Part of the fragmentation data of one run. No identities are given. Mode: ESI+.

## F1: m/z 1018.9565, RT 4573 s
605.5795 = 100, 633.5872 = 21, 661.7123 = 4, 663.7071 = 7, 689.7319 = 15, 691.7534 = 17, 717.7010 = 98, 719.6999 = 68, 745.8008 = 15, 1002.0468 = 9

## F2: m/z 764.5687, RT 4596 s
184.0537 = 35, 185.1319 = 8, 186.0416 = 7, 269.1901 = 4, 378.3449 = 11, 387.3414 = 4, 404.3170 = 11, 435.1639 = 6, 463.3320 = 5, 478.5702 = 5, 481.1174 = 10, 491.3531 = 9, 493.4930 = 33, 519.4579 = 10, 521.5500 = 19, 537.3587 = 4, 544.1888 = 4, 577.6768 = 7, 579.5983 = 23, 605.6885 = 13, 623.5596 = 100, 628.5160 = 7, 633.5520 = 5, 634.5275 = 5, 665.0781 = 4, 705.6548 = 18, 721.6129 = 10, 746.3401 = 17, 747.0142 = 21, 747.6664 = 22, 756.1559 = 5

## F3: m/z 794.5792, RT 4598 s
184.0403 = 60, 236.1179 = 6, 433.2695 = 5, 437.3951 = 9, 457.2779 = 11, 459.4037 = 8, 495.4800 = 20, 509.6181 = 7, 521.5782 = 47, 523.5532 = 75, 535.6285 = 27, 537.6270 = 12, 538.3491 = 5, 549.5100 = 41, 551.5557 = 9, 563.6092 = 6, 577.6219 = 11, 614.7625 = 7, 653.5887 = 100, 735.6922 = 37, 736.5718 = 8, 776.6091 = 4, 777.7137 = 19

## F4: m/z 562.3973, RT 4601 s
215.0994 = 6, 227.1918 = 7, 237.2011 = 5, 255.2587 = 13, 266.2018 = 10, 267.9736 = 5, 279.3002 = 22, 297.2344 = 9, 300.3379 = 7, 301.2266 = 10, 307.0071 = 10, 319.2838 = 7, 326.2567 = 37, 339.2791 = 8, 340.3472 = 22, 349.1255 = 5, 380.1829 = 6, 422.2831 = 6, 437.1933 = 5, 442.2756 = 8, 461.5280 = 18, 475.3441 = 17, 478.3930 = 11, 490.8515 = 14, 502.4159 = 23, 504.4941 = 27, 527.6281 = 6, 529.2922 = 9, 530.3192 = 7, 535.2809 = 15, 542.3542 = 17, 543.1161 = 8, 544.5458 = 100, 545.5198 = 65, 547.0493 = 19, 554.5286 = 20

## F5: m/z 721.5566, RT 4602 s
183.9893 = 91, 184.9678 = 20, 236.1290 = 4, 275.1204 = 8, 449.3556 = 4, 457.4070 = 7, 464.3835 = 6, 534.5206 = 5, 538.7576 = 4, 551.3542 = 5, 580.4281 = 15, 592.4283 = 8, 595.4460 = 97, 597.6588 = 14, 598.7725 = 4, 606.4099 = 100, 623.5865 = 7, 661.5660 = 63, 665.6289 = 9, 666.4911 = 4, 692.1641 = 9, 703.8934 = 27, 704.6100 = 27, 706.2001 = 5

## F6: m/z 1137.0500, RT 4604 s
834.8152 = 20, 835.8303 = 29, 861.8607 = 8, 862.8578 = 54, 863.8344 = 100

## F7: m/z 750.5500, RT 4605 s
359.3066 = 5, 361.3281 = 17, 364.2433 = 100, 365.1883 = 9, 387.3019 = 42, 390.3311 = 77, 392.3409 = 29, 609.5785 = 16, 707.5861 = 6, 732.5168 = 41

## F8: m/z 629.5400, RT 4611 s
271.2588 = 10, 289.2769 = 8, 341.2912 = 100, 342.2589 = 42, 343.3022 = 30, 345.2473 = 26, 346.2782 = 4, 611.5557 = 5, 612.5848 = 5

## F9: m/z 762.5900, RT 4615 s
183.9936 = 100, 185.0897 = 19, 186.0284 = 10, 378.3466 = 7, 577.5363 = 21, 719.3382 = 6, 745.5668 = 4

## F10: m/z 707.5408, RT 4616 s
184.0228 = 100, 185.0063 = 20, 561.6469 = 7, 577.6335 = 5, 580.7014 = 5, 581.4938 = 9, 583.5878 = 7, 592.3271 = 11, 606.5803 = 8, 672.4815 = 8, 689.7107 = 24, 690.5685 = 7

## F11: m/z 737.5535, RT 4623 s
247.2169 = 4, 263.2855 = 100, 285.2407 = 5, 350.2606 = 5, 397.4364 = 5, 399.3887 = 7, 476.5397 = 7, 481.3185 = 10, 483.5489 = 4, 494.5983 = 9, 509.6838 = 5, 583.5458 = 10, 584.6094 = 5, 597.8618 = 4, 601.5865 = 7, 611.4501 = 8, 613.7535 = 10, 639.6183 = 7, 647.5975 = 5, 650.6051 = 6, 663.6010 = 36, 664.6881 = 6, 677.5402 = 6, 685.4680 = 5, 719.6815 = 27, 720.3568 = 8

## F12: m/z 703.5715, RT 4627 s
183.9957 = 100, 364.2716 = 13, 365.2411 = 10, 605.6349 = 4, 685.5986 = 23, 695.2434 = 4

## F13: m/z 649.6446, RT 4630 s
127.1564 = 13, 155.1360 = 25, 169.0592 = 59, 183.2321 = 37, 184.2231 = 18, 211.2554 = 34, 225.1397 = 48, 239.2424 = 82, 277.3052 = 7, 282.2945 = 11, 289.3374 = 9, 295.3355 = 14, 297.3142 = 63, 298.3678 = 7, 309.3763 = 14, 311.2820 = 12, 315.3376 = 11, 353.4294 = 9, 365.4376 = 10, 367.2761 = 14, 375.3341 = 100, 376.3649 = 14, 377.0023 = 6, 392.8400 = 13, 395.2402 = 6, 508.4241 = 6, 519.4704 = 13, 533.3720 = 10, 589.7137 = 6, 593.4487 = 37, 594.4809 = 15, 608.3823 = 7, 614.6831 = 22, 619.9349 = 10, 631.7559 = 79, 632.6407 = 49

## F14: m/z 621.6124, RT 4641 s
127.0973 = 9, 141.1736 = 22, 155.0746 = 20, 163.1828 = 6, 169.1296 = 25, 179.1710 = 13, 182.0245 = 6, 183.1940 = 23, 197.2224 = 34, 211.1818 = 38, 221.2501 = 6, 239.1625 = 10, 267.2624 = 10, 282.1482 = 14, 291.3593 = 8, 297.3164 = 18, 299.3736 = 7, 309.3700 = 37, 311.2318 = 7, 319.3107 = 28, 337.4106 = 54, 347.4026 = 34, 352.7021 = 12, 365.4225 = 7, 443.2347 = 6, 447.5099 = 7, 485.4833 = 13, 493.5620 = 7, 536.2896 = 8, 565.4288 = 35, 566.5834 = 17, 577.3798 = 10, 603.6212 = 100, 604.7070 = 48, 605.5170 = 11, 613.0967 = 17

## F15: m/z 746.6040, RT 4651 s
184.0175 = 96, 184.9195 = 4, 605.6088 = 100, 703.5280 = 20, 729.2791 = 5

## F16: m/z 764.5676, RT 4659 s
184.0899 = 31, 186.1807 = 6, 311.3486 = 6, 361.2983 = 5, 378.2402 = 18, 387.4499 = 8, 465.3486 = 5, 493.5853 = 9, 505.5795 = 4, 514.4478 = 4, 519.6889 = 6, 521.5603 = 18, 623.5414 = 100, 629.6255 = 4, 677.6116 = 9, 705.6005 = 8, 733.7629 = 6, 746.6230 = 27, 747.8420 = 11

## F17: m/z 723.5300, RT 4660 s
187.0809 = 4, 249.2450 = 12, 298.8143 = 4, 359.3177 = 8, 364.2833 = 21, 365.3251 = 10, 386.3102 = 5, 597.3817 = 11, 599.6218 = 100, 625.6071 = 11, 656.6337 = 6, 663.1460 = 6, 663.9705 = 7, 664.5850 = 18, 705.4647 = 6, 706.5731 = 26

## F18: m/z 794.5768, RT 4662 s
184.0531 = 50, 184.8860 = 4, 457.2343 = 5, 459.2846 = 12, 495.5555 = 19, 509.5455 = 7, 521.4949 = 49, 523.5023 = 82, 535.5634 = 19, 537.6034 = 13, 549.5345 = 49, 551.5399 = 11, 577.5950 = 9, 614.8154 = 10, 632.7234 = 5, 653.6310 = 100, 735.5806 = 32, 736.6229 = 6, 776.3806 = 12, 777.3647 = 12, 794.5749 = 44

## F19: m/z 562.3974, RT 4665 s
163.1842 = 4, 219.2517 = 6, 253.3119 = 4, 264.2933 = 9, 269.2184 = 6, 279.3210 = 7, 282.2842 = 7, 285.3055 = 6, 288.1179 = 5, 305.2545 = 13, 331.2335 = 8, 362.4041 = 7, 366.3851 = 6, 391.1968 = 7, 422.3698 = 5, 427.4612 = 11, 431.3285 = 5, 435.2084 = 12, 448.1633 = 7, 459.3607 = 13, 461.3674 = 9, 473.9910 = 8, 475.3007 = 14, 477.3692 = 9, 485.5072 = 5, 502.1101 = 20, 502.8730 = 22, 518.5623 = 12, 530.4392 = 5, 544.5217 = 100, 545.4203 = 61

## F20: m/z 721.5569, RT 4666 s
184.0620 = 100, 185.1368 = 22, 469.1793 = 4, 470.3132 = 6, 475.4540 = 7, 580.9164 = 11, 592.6918 = 10, 595.3773 = 91, 596.3533 = 8, 597.4709 = 23, 605.8275 = 30, 606.5791 = 83, 661.4751 = 41, 685.6964 = 6, 689.6631 = 4, 692.0211 = 9, 697.0182 = 5, 703.6976 = 21, 704.6163 = 57

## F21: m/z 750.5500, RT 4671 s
185.0343 = 4, 359.2861 = 5, 361.2908 = 29, 364.3228 = 100, 365.2596 = 7, 387.2711 = 50, 390.2714 = 78, 392.3782 = 28, 609.6119 = 13, 626.7492 = 11, 707.6406 = 7, 732.5374 = 41

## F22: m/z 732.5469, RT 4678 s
184.0185 = 100, 591.6663 = 13, 714.7180 = 6, 715.5812 = 6

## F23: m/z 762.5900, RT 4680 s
184.0212 = 100, 185.0233 = 26, 186.0702 = 13, 378.2935 = 7, 577.5686 = 21, 621.6254 = 5, 745.4330 = 6

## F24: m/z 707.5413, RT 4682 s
184.0052 = 100, 185.1047 = 30, 359.2834 = 4, 498.0920 = 4, 581.4515 = 17, 583.6326 = 9, 592.5312 = 13, 651.5685 = 10, 661.4088 = 7, 689.7064 = 5, 690.6503 = 5

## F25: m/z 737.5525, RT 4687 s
263.2296 = 100, 291.3146 = 6, 303.3019 = 7, 317.2281 = 6, 319.3756 = 5, 401.3672 = 8, 429.4264 = 8, 455.2359 = 5, 473.3641 = 5, 475.3367 = 25, 520.3530 = 4, 639.7829 = 5, 663.6149 = 37, 675.5587 = 6, 677.6956 = 12, 701.5389 = 4, 714.3380 = 4, 719.5427 = 15, 720.4131 = 5

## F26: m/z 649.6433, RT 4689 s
141.0778 = 13, 155.1452 = 30, 169.2129 = 11, 183.1708 = 11, 184.0442 = 11, 197.2342 = 17, 211.1570 = 12, 225.2153 = 25, 267.3139 = 15, 284.2413 = 9, 305.2624 = 11, 309.3232 = 21, 325.3621 = 11, 337.2727 = 19, 342.3147 = 9, 365.3449 = 25, 367.2241 = 9, 368.3794 = 11, 384.3133 = 10, 393.3652 = 10, 397.3594 = 13, 409.4202 = 13, 453.6992 = 9, 467.2669 = 13, 477.2501 = 12, 499.6942 = 11, 512.3793 = 13, 519.3319 = 23, 565.4901 = 10, 592.4423 = 9, 593.3423 = 56, 614.6351 = 16, 615.4164 = 9, 619.3303 = 11, 631.7405 = 100, 632.7742 = 48

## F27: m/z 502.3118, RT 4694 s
264.2127 = 6, 361.3211 = 16, 415.3210 = 6, 443.6870 = 4, 459.8594 = 6, 485.3721 = 100, 493.8473 = 8

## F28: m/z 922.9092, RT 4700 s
282.9532 = 9, 293.3228 = 10, 295.2701 = 5, 302.9954 = 5, 312.1982 = 5, 530.8376 = 5, 565.7395 = 5, 575.7516 = 6, 577.5787 = 100, 579.7808 = 10, 593.7730 = 5, 595.6129 = 6, 603.5353 = 14, 605.7709 = 6, 621.7677 = 9, 623.6276 = 6, 635.6336 = 5, 641.6716 = 9, 643.5396 = 5, 649.6159 = 15, 651.7895 = 8, 662.5718 = 17, 663.6534 = 22, 667.7635 = 6, 669.8778 = 12, 677.7382 = 10, 705.4618 = 6, 794.6876 = 5, 820.5492 = 7, 837.7939 = 32, 862.6412 = 9, 863.7338 = 13, 866.5286 = 6, 887.7525 = 8, 905.1207 = 12, 905.8881 = 74

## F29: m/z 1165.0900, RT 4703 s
861.9959 = 11, 862.8394 = 50, 863.8473 = 100, 889.8522 = 11, 890.9112 = 54, 891.8950 = 95

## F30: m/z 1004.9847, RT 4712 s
302.3260 = 10, 309.3216 = 20, 384.8212 = 11, 389.1933 = 7, 495.5884 = 17, 513.5198 = 24, 523.6793 = 17, 589.9460 = 11, 593.5787 = 11, 602.6901 = 9, 606.1675 = 27, 609.0098 = 29, 619.8511 = 21, 649.6169 = 7, 652.7039 = 18, 657.7959 = 17, 658.6920 = 16, 703.7526 = 21, 705.6752 = 19, 708.9676 = 9, 717.7758 = 11, 729.5952 = 20, 732.0294 = 19, 854.4836 = 9, 873.5388 = 12, 887.5573 = 6, 895.8337 = 16, 913.6069 = 8, 917.8091 = 25, 919.7057 = 17, 944.3012 = 17, 955.0363 = 12, 959.4259 = 15, 986.8806 = 100, 987.8508 = 42, 990.5969 = 20

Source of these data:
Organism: Homo sapiens
Instrument: LTQ Orbitrap Velos
Preparation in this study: Lipids extracted from infected cells; LC-MS on LTQ Orbitrap Velos in positive ionization mode.
Study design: Lipidomics of human 2B4 cells mock-infected or infected with icSARS-CoV or the icSARS-CoV delta ORF6 mutant at MOI 5. Cells were harvested over a time course from 0 to 72 h post-infection, with replicates per group.
Treatment: icSARS-CoV delta ORF6 mutant infection
Strain: 2B4
Method: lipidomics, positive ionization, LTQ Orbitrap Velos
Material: cells
Dose: MOI 5
Time: 12 h post-infection
Study: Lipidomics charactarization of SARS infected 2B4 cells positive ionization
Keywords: proteomics
